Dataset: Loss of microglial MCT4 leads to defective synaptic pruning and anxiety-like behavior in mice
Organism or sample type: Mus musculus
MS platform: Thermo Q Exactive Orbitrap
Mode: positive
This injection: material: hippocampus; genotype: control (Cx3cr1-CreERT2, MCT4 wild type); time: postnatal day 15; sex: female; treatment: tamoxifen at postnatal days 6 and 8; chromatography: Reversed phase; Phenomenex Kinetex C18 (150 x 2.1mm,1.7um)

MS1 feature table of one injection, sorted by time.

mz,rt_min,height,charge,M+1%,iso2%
268.264,2.64,1.1e5,1,21,-
85.393,2.64,3.7e3,-,-,-
840.640,2.64,2.8e3,-,-,-
101.068,2.67,3.5e3,-,-,-
326.306,2.67,1.2e4,-,-,-
770.562,2.67,1.2e4,-,-,-
84.945,2.67,4.1e3,-,-,-
87.510,2.67,2.3e3,-,-,-
379.300,2.67,2.2e3,-,-,-
838.632,2.68,1.3e4,-,-,-
89.841,2.68,6.4e3,-,-,-
518.322,2.68,5.6e3,-,-,-
556.304,2.68,4.4e3,-,-,-
89.953,2.68,4.2e3,-,-,-
885.548,2.68,3.7e3,-,-,-
81.729,2.68,2.6e3,-,-,-
74.071,2.69,4.6e4,-,-,-
112.021,2.69,2.4e3,-,-,-
819.573,2.69,2.3e3,-,-,-
69.045,2.70,5.7e4,-,-,-
528.310,2.70,5.9e3,-,-,-
178.991,2.70,5.2e3,-,-,-
760.528,2.70,3.4e3,-,-,-
85.057,2.70,2.6e3,-,-,-
85.169,2.71,3.9e3,-,-,-
594.377,2.71,2.4e3,-,-,-
152.047,2.72,2.3e3,-,-,-
730.539,2.73,2.2e4,-,-,-
796.586,2.73,1.3e4,-,-,-
747.610,2.73,1.1e4,1,26,-
705.527,2.73,6.9e3,-,-,-
87.836,2.73,5.5e3,-,-,-
224.989,2.73,4.3e3,-,-,-
89.953,2.73,4.2e3,-,-,-
82.279,2.73,3.9e3,-,-,-
87.622,2.73,3.1e3,-,-,-
622.409,2.73,2.9e3,-,-,-
422.733,2.73,2.8e3,-,-,-
850.559,2.73,2.7e3,-,-,-
829.556,2.73,2.4e3,-,-,-
496.340,2.73,2.0e5,1,27,5
766.538,2.73,1.2e5,1,46,-
768.555,2.73,7.5e4,1,53,-
84.508,2.73,4.9e4,-,-,-
840.555,2.73,2.9e4,1,54,18
84.619,2.73,2.4e4,-,-,-
836.617,2.73,1.9e4,-,-,-
834.600,2.73,1.4e4,1,57,-
74.097,2.73,1.3e4,-,-,-
777.563,2.73,1.1e4,-,-,-
790.621,2.73,1.1e4,-,-,-
84.945,2.73,9.3e3,-,-,-
546.525,2.73,8.8e3,1,35,-
757.558,2.73,7.1e3,-,-,-
369.352,2.73,6.4e3,-,-,-
760.514,2.73,6.4e3,-,-,-
90.177,2.73,5.5e3,-,-,-
466.330,2.73,4.6e3,-,-,-
85.057,2.73,4.1e3,-,-,-
881.516,2.73,3.7e3,-,-,-
85.393,2.73,3.6e3,-,-,-
796.620,2.73,3.0e3,-,-,-
87.174,2.73,3.0e3,-,-,-
81.729,2.73,2.7e3,-,-,-
87.947,2.73,2.6e3,-,-,-
89.729,2.73,2.6e3,-,-,-
87.510,2.73,2.4e3,-,-,-
85.281,2.73,2.4e3,-,-,-
764.523,2.74,2.1e5,-,-,-
110.020,2.74,9.3e4,-,-,-
740.523,2.74,8.9e4,1,48,12
223.989,2.74,3.6e4,-,-,-
76.039,2.74,2.3e4,-,-,-
97.076,2.74,5.3e3,-,-,-
83.070,2.74,2.8e3,-,-,-
105.042,2.75,2.8e5,-,-,-
114.066,2.75,8.7e4,-,-,-
74.071,2.75,4.6e4,-,-,-
564.536,2.75,4.5e4,1,39,9
86.097,2.75,2.8e4,-,-,-
122.925,2.75,2.5e4,-,-,-
84.057,2.75,2.1e4,-,-,-
90.977,2.75,1.9e4,-,-,-
179.093,2.75,1.6e4,-,-,-
83.064,2.75,1.1e4,-,-,-
89.507,2.75,8.7e3,-,-,-
356.353,2.75,6.2e3,-,-,-
145.980,2.75,5.5e3,-,-,-
120.056,2.75,4.1e3,-,-,-
138.058,2.75,3.1e3,-,-,-
733.613,2.75,3.1e3,-,-,-
586.518,2.75,2.9e3,-,-,-
109.076,2.75,2.8e3,-,-,-
370.356,2.75,2.7e3,-,-,-
83.068,2.75,2.7e3,-,-,-
83.168,2.75,2.6e3,-,-,-
144.982,2.76,6.8e5,-,-,-
338.342,2.76,9.2e3,-,-,-
173.079,2.76,5.9e3,-,-,-
534.296,2.76,3.8e3,-,-,-
233.079,2.76,2.6e3,-,-,-
189.053,2.76,2.6e3,-,-,-
104.107,2.77,1.6e5,-,-,-
103.955,2.77,2.4e4,-,-,-
787.509,2.77,3.0e3,-,-,-
342.862,2.77,2.4e3,-,-,-
410.849,2.77,2.2e3,-,-,-
102.091,2.78,1.8e4,-,-,-
342.337,2.78,1.2e4,-,-,-
118.086,2.78,1.2e4,-,-,-
368.353,2.78,6.3e3,-,-,-
156.042,2.78,5.7e3,-,-,-
85.393,2.78,3.1e3,-,-,-
98.512,2.78,2.9e3,-,-,-
89.729,2.78,2.4e3,-,-,-
74.071,2.79,7.9e4,-,-,-
256.264,2.80,2.3e5,1,16,-
297.290,2.80,1.3e4,-,-,-
105.954,2.80,1.2e4,-,-,-
85.057,2.80,4.6e3,-,-,-
83.168,2.80,4.3e3,-,-,-
89.953,2.80,4.1e3,-,-,-
812.521,2.80,4.1e3,-,-,-
87.947,2.80,3.1e3,-,-,-
802.479,2.80,3.0e3,-,-,-
866.528,2.80,2.8e3,-,-,-
104.071,2.80,2.5e3,-,-,-
85.281,2.80,2.3e3,-,-,-
431.757,2.81,2.6e3,-,-,-
224.993,2.81,2.2e3,-,-,-
265.253,2.83,6.0e4,1,11,-
247.242,2.83,1.5e4,-,-,-
70.568,2.83,8.9e3,-,-,-
83.085,2.83,2.8e3,-,-,-
791.542,2.84,6.6e4,-,-,-
610.185,2.84,3.5e4,-,-,-
611.186,2.84,2.5e4,-,-,-
184.074,2.84,1.1e4,-,-,-
81.617,2.84,5.9e3,-,-,-
613.183,2.84,5.6e3,-,-,-
87.398,2.84,5.3e3,-,-,-
85.040,2.84,3.6e3,-,-,-
125.000,2.84,3.5e3,-,-,-
89.729,2.84,2.6e3,-,-,-
110.020,2.84,5.8e4,-,-,-
83.057,2.84,9.0e3,-,-,-
267.269,2.84,7.0e3,-,-,-
85.169,2.84,5.4e3,-,-,-
105.110,2.85,1.0e4,-,-,-
88.112,2.85,6.8e3,-,-,-
87.173,2.85,3.1e3,-,-,-
736.492,2.85,3.0e3,-,-,-
409.725,2.85,2.7e3,-,-,-
859.603,2.85,2.2e3,-,-,-
89.507,2.86,5.8e3,-,-,-
256.152,2.86,2.5e3,-,-,-
84.057,2.87,2.0e4,-,-,-
83.168,2.87,8.1e3,-,-,-
760.528,2.87,3.3e3,-,-,-
146.981,2.88,4.1e5,1,4,-
808.586,2.88,2.1e5,1,53,-
811.605,2.88,1.5e5,-,-,-
790.539,2.88,1.3e5,-,-,-
114.066,2.88,1.1e5,1,4,-
765.527,2.88,9.8e4,-,-,-
74.071,2.88,6.9e4,-,-,-
84.508,2.88,5.5e4,-,-,-
750.539,2.88,4.0e4,-,-,-
145.986,2.88,3.8e4,-,-,-
103.955,2.88,2.6e4,-,-,-
776.559,2.88,2.5e4,-,-,-
84.619,2.88,2.5e4,-,-,-
74.097,2.88,1.7e4,-,-,-
558.319,2.88,1.7e4,1,27,-
612.182,2.88,1.5e4,-,-,-
87.062,2.88,1.4e4,-,-,-
90.065,2.88,1.4e4,-,-,-
105.954,2.88,1.3e4,-,-,-
102.066,2.88,1.0e4,-,-,-
136.062,2.88,9.6e3,-,-,-
89.841,2.88,9.6e3,-,-,-
152.022,2.88,7.4e3,-,-,-
90.177,2.88,6.9e3,-,-,-
86.949,2.88,6.7e3,-,-,-
217.105,2.88,6.5e3,-,-,-
81.617,2.88,6.4e3,-,-,-
190.912,2.88,6.2e3,-,-,-
89.617,2.88,6.2e3,-,-,-
102.068,2.88,5.9e3,-,-,-
764.596,2.88,5.2e3,-,-,-
155.155,2.88,5.2e3,-,-,-
786.506,2.88,5.0e3,-,-,-
354.319,2.88,4.9e3,-,-,-
83.280,2.88,4.1e3,-,-,-
136.048,2.88,3.1e3,-,-,-
89.729,2.88,3.0e3,-,-,-
87.622,2.88,2.8e3,-,-,-
208.016,2.88,2.8e3,-,-,-
85.076,2.88,2.7e3,-,-,-
213.983,2.88,2.6e3,-,-,-
